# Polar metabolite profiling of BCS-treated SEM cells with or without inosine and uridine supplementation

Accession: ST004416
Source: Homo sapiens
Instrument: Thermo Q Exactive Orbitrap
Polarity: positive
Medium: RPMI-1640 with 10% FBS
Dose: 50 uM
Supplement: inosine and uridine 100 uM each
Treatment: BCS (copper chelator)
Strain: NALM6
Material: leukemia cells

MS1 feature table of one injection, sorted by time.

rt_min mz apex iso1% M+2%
2.91 243.098 2.4e5 - -
2.91 754.568 2.4e5 - -
2.93 84.620 9.2e5 - -
2.93 445.035 4.9e5 - -
2.93 869.980 4.1e5 75 -
2.93 167.093 3.6e5 - -
2.93 716.521 3.5e5 - -
2.93 200.055 3.4e5 - -
2.93 791.623 3.1e5 - -
2.93 124.039 2.8e5 - -
2.93 760.654 2.7e5 - -
2.93 749.584 2.7e5 - -
2.93 692.556 2.6e5 - -
2.95 209.102 6.9e5 - -
2.95 878.877 5.4e5 - -
2.95 457.303 4.8e5 - -
2.95 713.446 3.3e5 - -
2.95 690.539 3.0e5 - -
2.95 962.622 2.9e5 - -
2.95 764.601 2.9e5 - -
2.95 727.462 2.9e5 - -
2.95 691.934 2.8e5 - -
2.95 749.976 2.7e5 - -
2.95 629.886 2.7e5 - -
2.97 479.945 8.4e5 - -
2.97 234.133 4.8e5 - -
2.97 742.572 4.2e5 - -
2.97 912.535 3.7e5 - -
2.97 325.102 3.4e5 - -
2.97 343.187 3.3e5 - -
2.97 785.650 3.2e5 - -
2.97 586.361 3.1e5 - -
2.97 277.200 2.9e5 - -
2.97 757.472 2.8e5 - -
2.99 874.927 5.0e5 - -
2.99 377.734 4.1e5 - -
2.99 232.118 3.3e5 - -
2.99 784.488 3.3e5 - -
2.99 708.543 2.8e5 - -
2.99 119.085 2.8e5 - -
2.99 401.261 2.6e5 - -
2.99 488.357 2.6e5 - -
2.99 496.805 2.4e5 - -
3.01 171.113 7.4e5 - -
3.01 761.463 4.2e5 - -
3.01 875.916 4.1e5 - -
3.01 482.905 3.0e5 - -
3.01 805.489 2.7e5 - -
3.01 357.235 2.6e5 - -
3.01 548.504 2.4e5 - -
3.03 804.988 6.0e5 - -
3.03 313.102 4.3e5 - -
3.03 465.787 4.2e5 - -
3.03 509.312 3.9e5 - -
3.03 607.873 3.3e5 - -
3.03 852.545 3.0e5 - -
3.03 673.911 3.0e5 - -
3.03 337.101 2.6e5 - -
3.03 225.196 2.5e5 - -
3.03 116.070 2.5e5 - -
3.03 713.949 2.2e5 - -
3.05 846.902 5.8e5 37 -
3.05 393.159 4.3e5 - -
3.05 380.167 3.6e5 - -
3.05 180.175 3.3e5 - -
3.05 228.159 2.7e5 - -
3.07 213.087 6.5e5 - -
3.07 477.309 4.6e5 - -
3.07 445.936 3.7e5 - -
3.07 651.899 3.3e5 - -
3.07 192.159 3.2e5 - -
3.07 446.028 2.3e5 - -
3.09 609.386 4.9e5 - -
3.09 825.486 4.7e5 - -
3.09 343.295 3.1e5 - -
3.09 355.111 3.0e5 - -
3.09 722.508 2.6e5 - -
3.09 695.924 2.6e5 - -
3.09 240.086 2.3e5 - -
3.09 161.046 2.2e5 - -
3.10 83.060 9.1e5 - -
3.10 312.114 2.4e5 - -
3.10 139.050 1.8e5 - -
3.10 648.628 1.8e5 - -
3.12 521.336 4.9e5 - -
3.12 473.278 3.0e5 - -
3.12 377.144 2.9e5 - -
3.12 213.168 2.2e5 - -
3.14 428.951 3.8e5 - -
3.14 445.729 3.4e5 77 -
3.14 433.283 2.9e5 - -
3.14 389.257 1.8e5 - -
3.16 517.304 5.2e5 - -
3.16 147.076 2.8e5 - -
3.16 384.222 2.3e5 - -
3.16 214.090 2.0e5 - -
3.18 449.968 8.1e5 - -
3.18 202.180 4.7e5 - -
3.18 139.086 3.7e5 - -
3.18 71.939 3.6e5 - -
3.18 446.223 2.9e5 - -
3.18 302.050 2.7e5 - -
3.18 111.493 2.6e5 - -
3.18 838.556 1.8e5 - -
3.18 247.088 1.6e5 - -
3.18 186.089 1.6e5 - -
3.18 814.556 1.4e5 - -
3.20 309.126 8.5e5 27 -
3.20 137.071 4.4e5 - -
3.20 411.943 4.0e5 - -
3.20 348.064 3.1e5 - -
3.20 168.085 2.1e5 - -
3.20 482.404 2.1e5 - -
3.22 841.947 1.1e6 41 -
3.22 84.620 4.6e5 - -
3.22 412.936 3.5e5 - -
3.22 201.087 2.3e5 - -
3.22 650.467 2.2e5 - -
3.22 702.538 1.9e5 - -
3.22 367.195 1.7e5 - -
3.24 314.180 2.3e5 - -
3.24 190.107 1.9e5 - -
3.24 128.070 1.9e5 - -
3.24 258.169 1.8e5 - -
3.24 435.939 1.4e5 - -
3.26 184.097 3.5e5 - -
3.26 243.099 2.0e5 - -
3.26 190.050 1.8e5 - -
3.26 749.528 1.4e5 - -
3.28 245.095 6.5e5 - -
3.28 843.944 2.7e5 - -
3.28 227.102 2.2e5 - -
3.30 445.952 9.9e5 - -
3.30 219.057 2.3e5 - -
3.30 708.487 1.8e5 - -
3.31 202.107 8.2e5 - -
3.31 215.139 2.5e5 - -
3.31 261.130 2.3e5 - -
3.31 197.128 2.3e5 - -
3.31 151.086 2.2e5 - -
3.31 359.108 1.9e5 - -
3.31 676.440 1.9e5 - -
3.31 133.086 1.5e5 - -
3.33 152.070 8.3e5 - -
3.33 238.082 3.3e5 - -
3.33 229.064 2.8e5 - -
3.33 134.060 2.6e5 - -
3.33 246.114 2.6e5 - -
3.33 171.076 2.5e5 - -
3.33 312.325 1.6e5 - -
3.35 215.066 2.4e5 - -
3.35 526.431 2.0e5 - -
3.35 748.613 1.9e5 - -
3.35 72.050 1.8e5 - -
3.35 213.098 1.5e5 - -
3.37 168.065 5.8e5 - -
3.37 71.939 3.8e5 - -
3.37 81.394 2.3e5 - -
3.39 414.028 4.4e5 - -
3.39 150.055 2.8e5 - -
3.39 172.133 1.9e5 - -
3.39 869.942 1.5e5 - -
3.39 371.315 1.3e5 - -
3.41 198.087 8.3e5 - -
3.41 252.034 1.7e5 - -
3.43 739.450 2.0e5 - -
3.43 95.060 1.7e5 - -
3.43 174.076 1.6e5 - -
3.43 776.555 1.5e5 - -
3.43 86.060 1.3e5 - -
3.45 131.034 6.6e5 - -
3.45 186.076 5.8e5 - -
3.45 218.138 3.5e5 - -
3.45 133.076 2.1e5 - -
3.45 445.734 1.8e5 - -
3.45 234.011 1.7e5 - -
3.45 648.627 1.5e5 - -
3.45 182.066 1.4e5 - -
3.45 310.129 1.3e5 - -
3.45 487.005 1.3e5 - -
3.45 822.634 1.3e5 - -
3.47 71.939 3.4e5 - -
3.47 804.988 1.2e5 - -
3.49 159.113 1.8e5 - -
3.49 702.563 1.3e5 - -
3.51 235.007 5.7e5 - -
3.51 332.330 4.6e5 - -
3.51 294.154 4.5e5 - -
3.51 87.399 3.5e5 - -
3.51 84.620 3.1e5 - -
3.51 425.287 1.8e5 - -
3.51 726.536 1.6e5 - -
3.51 138.055 1.3e5 - -
3.53 491.983 5.7e5 - -
3.53 180.065 1.8e5 - -
3.53 86.951 1.4e5 - -
3.54 413.777 3.3e5 - -
3.54 230.066 3.0e5 - -
3.54 90.108 2.8e5 - -
3.54 276.144 2.3e5 - -
